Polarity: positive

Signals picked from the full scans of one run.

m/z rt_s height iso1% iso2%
407.331 502 3.7e3 - -
832.631 502 3.4e3 - -
421.226 502 3.3e3 - -
633.148 503 8.4e3 54 44
280.098 503 5.0e3 - -
248.055 503 4.5e3 - -
426.213 503 3.6e3 - -
150.102 503 7.3e3 - -
236.073 503 6.2e3 - -
788.602 503 4.9e3 - -
460.274 503 3.0e3 - -
428.336 504 9.8e3 - -
230.141 504 4.4e3 - -
744.584 505 4.6e3 44 23
734.573 505 3.4e3 - -
522.596 505 1.4e4 36 -
508.580 505 3.6e3 39 -
384.313 505 3.3e3 - -
663.452 506 1.4e4 - -
229.139 506 1.2e4 - -
685.434 506 1.1e4 46 -
820.610 506 3.8e3 50 -
700.551 506 3.1e3 54 -
445.338 506 3.1e3 - -
561.416 506 4.4e3 37 -
708.504 506 1.9e4 43 -
247.167 506 7.9e3 - -
136.021 506 6.6e3 - -
245.099 506 4.5e3 - -
175.096 506 3.3e3 - -
158.153 506 2.9e3 - -
781.545 507 4.1e3 - -
473.358 507 3.9e3 - -
284.295 507 3.5e3 - -
292.114 507 3.4e3 - -
460.269 507 3.1e3 - -
235.043 507 3.0e3 - -
776.584 507 6.9e3 44 -
218.148 507 4.0e3 - -
344.231 507 2.7e3 - -
656.528 507 2.7e3 - -
737.518 508 6.7e3 37 -
177.113 508 4.1e3 - -
732.557 508 1.4e4 39 -
220.023 508 6.6e3 - -
229.142 508 1.2e4 - -
149.082 508 6.2e3 - -
230.138 508 4.2e3 - -
445.333 508 3.0e3 - -
693.489 509 1.2e4 37 11
560.408 509 3.4e3 - -
239.149 509 2.7e3 - -
638.605 509 4.7e3 43 -
626.392 509 2.7e3 - -
672.534 509 3.8e3 35 -
176.117 509 3.2e3 - -
332.330 510 1.5e4 - -
312.325 510 1.1e4 - -
241.883 510 1.0e4 - -
316.931 510 8.6e3 - -
366.376 510 6.7e3 - -
132.054 510 4.5e3 - -
628.511 511 7.6e3 40 -
226.952 511 4.9e3 - -
471.331 511 4.8e3 - -
235.043 511 3.7e3 - -
215.089 511 3.6e3 - -
784.576 511 2.7e3 - -
540.460 511 1.3e4 32 -
584.488 511 1.2e4 39 -
427.304 511 7.3e3 - -
204.123 511 3.3e3 - -
362.904 511 2.9e3 - -
512.427 512 6.6e3 31 10
489.358 512 5.0e3 - -
230.141 512 4.6e3 - -
191.127 512 3.5e3 - -
217.104 513 1.8e4 - -
150.104 513 7.1e3 - -
360.906 513 2.7e3 - -
247.167 514 7.3e3 - -
247.163 514 7.4e3 - -
261.133 515 1.5e4 - -
280.098 515 4.8e3 - -
248.055 515 4.7e3 - -
310.308 515 4.2e3 - -
429.240 515 1.3e4 26 11
413.633 515 1.2e4 9 -
349.183 515 5.2e3 - -
121.028 515 4.3e3 - -
621.437 515 4.2e3 - -
149.023 515 1.6e4 - -
220.023 515 7.4e3 - -
167.034 515 4.4e3 - -
226.948 516 4.3e3 - -
354.288 517 5.1e3 - -
550.627 518 9.4e3 38 9
218.151 518 3.8e3 - -
280.095 518 4.6e3 - -
191.132 518 2.7e3 - -
